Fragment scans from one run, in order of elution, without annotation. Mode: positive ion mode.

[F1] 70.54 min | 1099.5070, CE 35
483.2661 <56> 535.3473 <38> 692.7009 <17> 748.8928 <38> 771.4131 <33> 893.9855 <26> 920.8423 <13> 927.8308 <32> 932.4739 <12> 952.5024 <83> 1081.5455 <100>

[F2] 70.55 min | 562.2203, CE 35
245.0781 <2> 272.1893 <16> 291.1580 <4> 356.3378 <3> 384.2923 <100> 459.3325 <9> 487.2031 <40> 505.2625 <3> 516.3001 <2> 518.4579 <3> 534.4088 <4> 544.2668 <16>

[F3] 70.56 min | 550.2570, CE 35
403.2906 <100> 421.1251 <9> 475.4321 <8>

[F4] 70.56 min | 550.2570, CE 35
403.2967 <100> 404.3021 <38> 421.1505 <10> 422.2600 <2> 475.2628 <8> 476.3121 <3> 532.3822 <2>

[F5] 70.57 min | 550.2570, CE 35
179.0666 <3> 403.3247 <31> 404.3117 <100> 405.3052 <72> 421.3062 <6> 422.2065 <11> 423.2725 <6> 476.1698 <10> 477.3881 <7>

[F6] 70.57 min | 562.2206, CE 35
245.1240 <3> 272.2130 <20> 273.1884 <2> 291.1037 <4> 384.2817 <100> 459.3665 <7> 487.3101 <31> 505.3657 <5> 518.4148 <3> 543.6209 <4> 544.4831 <8>

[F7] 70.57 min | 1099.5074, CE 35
756.9048 <58> 834.4435 <54> 857.5598 <43> 968.0840 <21> 995.7545 <16> 1001.2671 <10> 1035.7908 <32> 1041.7355 <19> 1071.5688 <25> 1080.4014 <43> 1081.7795 <100>

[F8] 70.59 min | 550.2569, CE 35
403.3009 <100> 421.2845 <8> 475.3573 <8>

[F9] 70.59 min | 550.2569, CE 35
179.0242 <2> 403.3154 <100> 404.2877 <41> 421.1904 <11> 422.1996 <3> 475.3188 <8> 476.3690 <3>

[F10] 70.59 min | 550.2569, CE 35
403.3217 <25> 404.3119 <100> 405.3120 <47> 421.1720 <3> 422.1573 <10> 423.2077 <4> 476.3231 <7> 477.3250 <4>

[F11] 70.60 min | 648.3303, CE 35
191.0708 <4> 223.1787 <10> 249.1264 <3> 274.0536 <5> 315.1068 <6> 327.1495 <12> 331.2416 <2> 341.2249 <18> 373.3057 <76> 381.2685 <3> 399.3372 <9> 416.2188 <18> 444.2010 <4> 501.3810 <3> 502.4146 <8> 519.2356 <100> 573.4094 <10> 630.4570 <4>

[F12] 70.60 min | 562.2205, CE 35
245.1918 <4> 272.2115 <21> 273.1252 <2> 291.0832 <6> 356.2885 <3> 384.3558 <100> 441.2322 <3> 459.3174 <14> 469.2144 <2> 487.2573 <56> 505.3519 <2> 518.4421 <3> 534.3873 <3> 543.4469 <4> 544.2981 <18>

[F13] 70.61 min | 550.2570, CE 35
403.2838 <100> 421.1348 <8> 475.4177 <8>

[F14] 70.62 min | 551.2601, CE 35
403.2916 <100> 404.2863 <33> 421.1407 <10> 422.2524 <3> 475.3279 <8> 476.3387 <3>

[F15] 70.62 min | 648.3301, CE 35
191.1816 <3> 223.0950 <10> 274.1529 <5> 305.2000 <3> 309.2304 <4> 315.2760 <6> 327.2171 <15> 341.2397 <16> 373.2998 <83> 381.2577 <4> 399.3761 <11> 415.7827 <4> 416.3879 <17> 444.3730 <3> 502.4361 <7> 519.2316 <100> 573.2604 <11> 630.4608 <4>

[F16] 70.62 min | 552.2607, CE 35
179.0530 <2> 403.2877 <27> 404.3104 <100> 405.3097 <57> 421.4347 <4> 422.2291 <9> 423.2796 <5> 476.3406 <7> 477.3234 <5>

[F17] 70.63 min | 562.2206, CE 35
245.1299 <3> 272.1907 <20> 291.1014 <6> 356.2657 <2> 384.2709 <100> 441.2485 <2> 459.3403 <8> 469.3953 <3> 487.2281 <39> 505.4338 <3> 518.4110 <2> 543.6010 <8> 544.4083 <14>

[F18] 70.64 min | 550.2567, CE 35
179.0476 <2> 403.2739 <100> 421.1967 <8> 475.3227 <7>

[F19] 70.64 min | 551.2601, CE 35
403.3110 <100> 404.2930 <39> 421.1393 <10> 422.2144 <3> 475.3258 <7> 476.2774 <3>

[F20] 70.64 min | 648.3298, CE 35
191.1265 <4> 221.0275 <3> 223.0696 <10> 248.9846 <3> 274.2044 <6> 315.1182 <7> 327.1701 <12> 331.3137 <4> 341.2232 <14> 342.3900 <3> 373.2353 <77> 399.3610 <9> 416.2689 <19> 444.3027 <5> 502.4197 <5> 519.2426 <100> 573.4305 <12> 630.5071 <3>

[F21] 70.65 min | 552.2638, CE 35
403.3400 <28> 404.3127 <100> 405.3158 <48> 421.3369 <4> 422.2277 <9> 423.2411 <4> 476.3196 <7> 477.2720 <4>

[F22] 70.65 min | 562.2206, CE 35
245.1355 <4> 264.1129 <2> 272.1691 <19> 291.2147 <5> 356.3024 <3> 367.2081 <4> 384.2640 <100> 415.4133 <2> 441.3495 <4> 459.2750 <11> 469.2910 <3> 487.2360 <65> 505.4648 <3> 516.3393 <2> 518.4094 <2> 534.3928 <3> 543.5866 <14> 544.3868 <17>

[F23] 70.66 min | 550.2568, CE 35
403.3373 <100> 421.2435 <8> 475.2690 <7>

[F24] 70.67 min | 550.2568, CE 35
179.0030 <2> 403.3030 <100> 404.3132 <51> 421.1489 <11> 422.2988 <3> 475.2807 <7> 476.3644 <5>

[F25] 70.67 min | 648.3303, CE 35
191.1665 <4> 223.0856 <10> 274.1372 <4> 309.0265 <5> 315.0255 <7> 327.1873 <13> 331.1774 <3> 341.2902 <15> 373.2567 <74> 399.2823 <10> 416.3489 <18> 427.3510 <4> 444.2922 <4> 451.2856 <3> 502.3896 <5> 519.2621 <100> 573.3399 <12> 630.3627 <5>

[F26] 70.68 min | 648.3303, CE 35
191.1821 <4> 223.1270 <9> 274.0424 <7> 315.1800 <6> 327.1240 <12> 341.3129 <14> 342.3260 <4> 373.2610 <70> 374.3228 <15> 399.4191 <6> 416.2549 <16> 444.2640 <3> 502.3615 <5> 519.2607 <100> 520.3951 <23> 573.3495 <11> 574.3678 <4> 630.4634 <3>

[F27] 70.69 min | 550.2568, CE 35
403.3109 <100> 421.1814 <6> 475.3835 <9>

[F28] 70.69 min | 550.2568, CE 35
403.2814 <100> 404.3119 <39> 421.1471 <11> 422.2552 <4> 475.3013 <7> 476.3802 <3>

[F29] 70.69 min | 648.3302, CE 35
191.1551 <3> 205.1259 <4> 223.0436 <13> 274.1220 <6> 315.1886 <6> 327.2394 <12> 341.1428 <17> 342.3840 <3> 373.2473 <80> 399.2226 <10> 416.3788 <16> 444.3100 <4> 501.3792 <4> 502.4733 <5> 518.6590 <10> 519.3062 <100> 573.5044 <10> 630.4340 <4>

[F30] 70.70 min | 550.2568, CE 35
403.3286 <27> 404.3082 <100> 405.3030 <58> 421.2939 <3> 422.1406 <9> 423.2498 <4> 476.2952 <8> 477.3162 <4>

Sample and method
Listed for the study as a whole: Petroselinum crispum, blank sample
MS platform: LTQ-FT (Thermo Fisher Scientific)
This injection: cultivar: Paramount; organism: Petroselinum crispum; treatment: cultivation shelf grown
Study: LC-MS analysis of parsley
